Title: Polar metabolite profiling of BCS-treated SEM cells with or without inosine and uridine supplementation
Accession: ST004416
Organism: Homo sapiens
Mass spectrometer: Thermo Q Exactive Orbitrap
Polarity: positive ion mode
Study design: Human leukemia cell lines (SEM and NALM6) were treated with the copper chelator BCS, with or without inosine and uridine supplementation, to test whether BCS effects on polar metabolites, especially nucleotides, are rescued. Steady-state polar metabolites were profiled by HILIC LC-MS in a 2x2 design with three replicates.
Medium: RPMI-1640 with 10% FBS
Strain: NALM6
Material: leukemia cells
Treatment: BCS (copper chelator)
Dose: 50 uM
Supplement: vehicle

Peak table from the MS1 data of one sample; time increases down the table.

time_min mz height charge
6.93 783.571 2.1e5 -
6.93 368.118 2.1e5 -
6.93 160.060 1.8e5 -
6.93 253.111 1.7e5 -
6.93 229.957 1.7e5 -
6.93 84.509 1.6e5 -
6.93 200.164 1.6e5 -
6.93 224.113 1.5e5 -
6.93 196.060 1.5e5 -
6.93 234.998 1.3e5 -
6.93 162.040 1.3e5 -
6.95 703.573 5.0e5 1
6.95 231.050 3.8e5 -
6.95 354.336 3.0e5 -
6.95 193.047 2.8e5 -
6.95 763.599 2.5e5 -
6.95 366.139 2.3e5 -
6.95 264.107 2.1e5 -
6.95 340.987 1.9e5 -
6.95 168.077 1.8e5 -
6.95 187.071 1.8e5 -
6.95 440.103 1.4e5 -
6.95 71.939 1.4e5 -
6.95 118.065 1.3e5 -
6.95 242.066 1.3e5 -
6.97 239.066 3.1e5 -
6.97 331.044 3.0e5 -
6.97 216.087 2.7e5 -
6.97 297.134 1.8e5 -
6.97 708.487 1.8e5 -
6.97 113.023 1.6e5 -
6.97 123.080 1.4e5 -
6.97 115.123 1.3e5 -
6.97 844.434 1.3e5 -
6.97 213.039 1.2e5 -
6.99 278.086 5.8e5 -
6.99 282.118 4.3e5 -
6.99 251.095 3.1e5 -
6.99 271.042 2.4e5 -
6.99 399.087 2.1e5 -
6.99 500.105 2.0e5 -
6.99 336.073 1.7e5 -
6.99 718.572 1.7e5 -
6.99 75.100 1.6e5 -
6.99 188.055 1.5e5 -
6.99 364.135 1.5e5 -
6.99 118.050 1.3e5 -
6.99 506.257 1.2e5 -
7.01 192.086 6.5e5 -
7.01 192.041 6.2e5 -
7.01 172.060 3.3e5 -
7.01 359.039 2.1e5 -
7.01 218.066 1.9e5 -
7.01 176.055 1.9e5 -
7.01 187.126 1.5e5 -
7.01 290.268 1.5e5 -
7.01 277.199 1.2e5 -
7.01 362.107 1.1e5 -
7.02 191.066 7.0e5 -
7.02 292.113 5.9e5 -
7.02 364.098 3.1e5 -
7.02 230.175 2.0e5 -
7.02 284.097 1.9e5 -
7.02 305.097 1.4e5 -
7.02 142.123 1.3e5 -
7.02 81.045 1.2e5 -
7.04 148.097 4.6e5 -
7.04 171.040 3.1e5 -
7.04 175.043 2.5e5 -
7.04 319.124 2.4e5 -
7.04 192.062 2.0e5 -
7.04 314.146 1.7e5 -
7.04 248.143 1.7e5 -
7.04 398.129 1.6e5 -
7.04 201.039 1.6e5 -
7.04 227.066 1.2e5 -
7.04 264.071 1.2e5 -
7.06 563.111 2.7e5 -
7.06 518.152 1.6e5 -
7.06 167.034 1.6e5 -
7.06 383.093 1.5e5 -
7.06 202.180 1.5e5 -
7.06 498.109 1.4e5 -
7.06 400.305 1.2e5 -
7.06 140.034 1.0e5 -
7.08 311.108 2.8e5 -
7.08 162.076 2.6e5 -
7.08 198.149 2.2e5 -
7.08 329.004 2.1e5 -
7.08 128.107 1.2e5 -
7.08 752.513 1.0e5 -
7.10 252.144 8.0e5 -
7.10 180.087 3.4e5 -
7.10 291.082 2.3e5 -
7.10 283.078 1.6e5 -
7.10 294.116 1.3e5 -
7.10 428.384 1.2e5 -
7.10 420.319 1.1e5 -
7.12 231.097 9.8e5 -
7.12 202.035 8.8e5 -
7.12 354.083 7.7e5 -
7.12 220.081 5.7e5 -
7.12 265.103 5.6e5 -
7.12 319.076 4.3e5 -
7.12 321.092 3.3e5 -
7.12 401.214 2.8e5 -
7.12 349.088 2.8e5 -
7.12 263.087 2.2e5 -
7.12 230.113 1.8e5 -
7.12 352.123 1.7e5 -
7.12 332.060 1.7e5 -
7.12 408.113 1.6e5 -
7.12 137.071 1.4e5 -
7.14 397.073 3.4e5 -
7.14 348.139 3.1e5 -
7.14 146.081 3.0e5 -
7.14 380.118 1.7e5 -
7.14 273.071 1.5e5 -
7.14 124.039 1.3e5 -
7.14 294.101 1.3e5 -
7.14 744.589 1.2e5 -
7.14 814.686 1.0e5 -
7.16 206.072 3.1e5 -
7.16 174.088 3.0e5 -
7.16 258.080 2.4e5 -
7.16 375.198 2.3e5 -
7.16 238.092 1.7e5 -
7.16 126.055 1.6e5 -
7.16 159.076 1.5e5 -
7.16 815.696 1.4e5 -
7.16 172.141 1.3e5 -
7.16 247.129 1.3e5 -
7.16 312.092 1.2e5 -
7.18 214.032 9.1e5 -
7.18 192.120 1.8e5 -
7.18 162.040 1.2e5 -
7.18 175.071 1.1e5 -
7.18 413.021 1.1e5 -
7.20 202.071 6.9e5 -
7.20 144.982 6.6e5 -
7.20 277.102 4.0e5 -
7.20 332.146 2.9e5 -
7.20 357.081 2.9e5 -
7.20 205.118 2.8e5 -
7.20 258.072 1.6e5 -
7.20 230.006 1.3e5 -
7.20 264.088 1.0e5 -
7.20 310.130 9.4e4 -
7.22 191.102 3.6e5 -
7.22 212.066 3.1e5 -
7.22 405.100 1.6e5 -
7.22 245.113 1.3e5 -
7.24 178.071 4.5e5 -
7.24 146.980 2.5e5 -
7.24 187.108 2.2e5 -
7.24 208.081 1.8e5 -
7.24 143.034 1.6e5 -
7.24 170.096 1.2e5 -
7.24 277.199 1.0e5 -
7.24 264.071 1.0e5 -
7.26 314.084 1.8e5 -
7.26 216.050 1.3e5 -
7.26 233.046 1.3e5 -
7.27 304.066 1.7e5 -
7.27 208.169 1.7e5 -
7.27 433.094 1.4e5 -
7.29 125.000 1.0e6 -
7.29 336.325 3.9e5 -
7.29 98.984 3.3e5 -
7.29 176.092 2.0e5 -
7.29 164.067 1.5e5 -
7.29 273.057 1.5e5 -
7.29 302.098 1.4e5 -
7.29 81.045 1.2e5 -
7.29 317.047 1.2e5 -
7.29 384.295 1.2e5 -
7.29 123.080 1.2e5 -
7.31 166.090 1.6e5 -
7.31 123.040 1.5e5 -
7.31 129.018 1.2e5 -
7.33 132.071 5.9e5 -
7.33 270.102 3.1e5 -
7.33 366.132 2.9e5 -
7.33 123.092 1.7e5 -
7.35 291.068 5.3e5 -
7.35 394.352 1.7e5 -
7.35 179.064 1.5e5 -
7.35 570.457 1.4e5 -
7.35 311.116 1.3e5 -
7.35 275.095 1.1e5 -
7.37 90.091 3.4e5 -
7.39 402.132 5.2e5 -
7.39 445.382 2.5e5 -
7.39 358.367 1.5e5 -
7.39 548.504 1.4e5 -
7.41 258.216 7.7e5 -
7.41 86.096 6.8e5 -
7.41 152.047 2.1e5 -
7.41 125.090 2.0e5 -
7.41 120.044 1.7e5 -
7.41 128.143 1.5e5 -
7.43 337.086 5.4e5 -
7.43 258.136 4.3e5 -
7.43 236.014 3.1e5 -
7.43 159.113 2.0e5 -
7.43 401.136 1.9e5 -
7.43 428.384 1.8e5 -
7.43 158.096 1.6e5 -
7.45 296.065 3.4e5 -
7.45 294.108 2.9e5 -
7.45 172.133 2.5e5 -
7.45 123.100 2.0e5 -
7.47 98.984 9.1e5 -
7.47 290.134 4.9e5 -
7.47 676.062 4.1e5 -
7.47 457.139 4.0e5 -
7.47 721.505 3.9e5 1
7.47 515.213 3.4e5 -
7.47 111.055 2.7e5 -
7.47 327.129 2.6e5 -
7.47 285.110 2.5e5 -
7.47 192.046 2.4e5 -
7.47 281.139 2.2e5 -
7.47 203.062 2.1e5 -
7.47 295.211 1.8e5 -
7.49 257.994 1.0e6 -
7.49 132.056 5.8e5 -
7.49 132.025 5.0e5 -
7.49 499.215 3.6e5 -
7.49 175.072 3.3e5 -
7.49 405.208 3.2e5 -
7.49 129.102 3.0e5 -
7.50 292.102 7.8e5 -
7.50 87.079 5.8e5 -
7.50 458.122 4.8e5 -
7.50 441.131 2.6e5 -
7.50 80.049 1.8e5 -
7.52 332.094 9.5e5 -
7.52 262.103 6.2e5 -
7.52 394.134 5.6e5 -
7.52 189.196 4.1e5 -
7.52 263.146 3.9e5 -
7.52 132.091 3.7e5 -
7.52 251.185 2.7e5 -
7.54 86.096 9.1e5 -
7.54 166.063 4.4e5 -
7.54 136.112 3.8e5 -
7.54 164.143 2.9e5 -
7.54 311.116 2.8e5 -
7.54 81.045 1.6e5 -
7.56 261.117 7.1e5 -
7.56 87.079 6.2e5 -
7.56 202.035 4.9e5 -
7.56 445.162 4.4e5 -
7.56 270.148 4.3e5 -
7.56 203.055 4.1e5 -
7.56 171.040 3.3e5 -
7.56 71.072 3.1e5 -
7.56 115.050 3.0e5 -
7.58 72.055 8.5e5 -
7.58 265.111 5.9e5 -
7.58 194.085 4.1e5 -
7.58 212.164 4.0e5 -
7.58 688.112 3.4e5 -
7.58 255.096 3.3e5 -
7.58 79.006 2.9e5 -
7.58 192.055 2.8e5 -
7.60 78.067 1.0e6 -
7.60 71.073 8.0e5 -
7.60 361.087 6.3e5 -
7.60 258.080 6.0e5 -
7.60 218.066 3.2e5 -
7.60 358.072 3.2e5 -
7.60 246.069 2.8e5 -
7.60 204.087 2.6e5 -
7.60 95.060 1.9e5 -
7.62 156.077 7.8e5 -
7.62 236.076 6.1e5 -
7.62 297.057 6.0e5 -
7.62 181.038 5.8e5 -
7.62 605.062 5.2e5 -
7.62 194.102 4.8e5 -
7.62 554.056 4.4e5 -
7.62 301.053 3.8e5 -
7.62 428.139 3.1e5 -
7.62 603.065 2.9e5 -
7.62 119.086 2.8e5 -
7.62 238.092 2.7e5 -
7.62 285.094 2.7e5 -
7.62 152.057 2.4e5 -
7.62 226.092 2.4e5 -
7.62 214.180 2.2e5 -
7.64 296.131 9.7e5 -
7.64 132.106 9.3e5 -
7.64 721.053 6.3e5 -
7.64 457.203 4.5e5 -
7.64 662.059 4.1e5 -
7.64 312.092 4.0e5 -
7.64 426.124 3.0e5 -
7.64 191.055 2.8e5 -
7.64 398.128 2.8e5 -
7.64 257.112 2.6e5 -
7.64 190.107 2.6e5 -
7.64 239.066 2.1e5 -
7.66 215.066 9.5e5 -
7.66 159.076 9.2e5 -
7.66 395.046 7.5e5 -
7.66 389.055 6.7e5 -
7.66 147.029 6.6e5 -
7.66 289.055 5.3e5 -
7.66 660.062 5.2e5 -
7.66 258.083 3.9e5 -
7.66 204.044 3.9e5 -
7.66 208.082 3.8e5 -
7.66 216.086 3.1e5 -
7.66 311.108 2.7e5 -
7.66 377.166 2.4e5 -
7.66 79.672 1.7e5 -
7.68 450.047 9.9e5 -
7.68 442.059 9.9e5 -
7.68 347.058 8.6e5 -
7.68 323.094 7.8e5 -
7.68 409.077 6.8e5 -
7.68 128.034 5.7e5 -
7.68 85.028 5.6e5 -
7.68 656.068 5.1e5 -
7.68 553.059 4.4e5 -
7.68 371.041 4.4e5 -
7.68 239.139 4.4e5 -
7.68 607.059 4.0e5 -
7.68 79.229 3.8e5 -
7.68 289.041 3.6e5 -
7.68 194.066 2.8e5 -
7.68 265.066 2.8e5 -
7.68 551.061 2.7e5 -
7.68 283.109 2.7e5 -
7.68 132.053 2.6e5 -
7.68 176.055 2.5e5 -
7.68 127.039 2.3e5 -
7.68 181.049 2.3e5 -
7.68 79.450 2.2e5 -
7.68 664.057 2.1e5 -
7.68 167.034 1.9e5 -
7.70 171.113 1.0e6 -
7.70 283.049 9.8e5 -
7.70 503.051 9.6e5 -
7.70 261.060 9.5e5 -
7.70 258.002 8.8e5 -
7.70 141.018 8.0e5 -
7.70 342.103 7.4e5 -
7.70 495.062 7.4e5 -
7.70 184.081 7.3e5 -
7.70 198.097 6.9e5 -
7.70 97.028 6.7e5 -
7.70 129.018 6.6e5 -
7.70 658.066 6.5e5 -
7.70 164.092 6.2e5 -
7.70 220.081 6.1e5 -
7.70 196.064 5.7e5 -
7.70 180.087 5.4e5 -
7.70 288.055 5.2e5 -
7.70 256.093 5.0e5 -
7.70 304.113 4.7e5 -
7.70 115.039 4.7e5 -
7.70 279.071 4.7e5 -
7.70 70.065 4.4e5 -
7.70 375.091 4.3e5 -
7.70 197.044 4.3e5 -
7.70 113.023 4.3e5 -
7.70 143.034 4.1e5 -
7.70 411.077 3.8e5 -
7.70 286.113 3.7e5 -
7.70 260.076 3.6e5 -
7.70 79.007 3.5e5 -
7.70 178.123 3.4e5 -
7.70 139.050 3.2e5 -
7.70 157.013 3.1e5 -
7.70 162.040 2.9e5 -
7.70 227.055 2.5e5 -
7.70 176.092 2.5e5 -
7.70 405.100 2.5e5 -
7.70 78.785 1.9e5 -
7.70 188.092 1.6e5 -
7.71 268.102 7.0e5 -
7.71 144.029 6.6e5 -
7.71 415.084 6.3e5 -
7.71 552.060 6.1e5 -
7.71 430.109 5.6e5 -
7.71 199.060 5.5e5 -
7.71 111.008 4.9e5 -
7.71 336.326 4.3e5 -
7.71 344.041 4.0e5 -
7.71 214.071 4.0e5 -
7.71 247.092 3.9e5 -
7.71 215.055 3.3e5 -
7.71 550.063 3.3e5 -
7.71 190.071 3.2e5 -
7.71 162.076 3.2e5 -
7.71 370.052 3.2e5 -
7.71 415.028 3.1e5 -
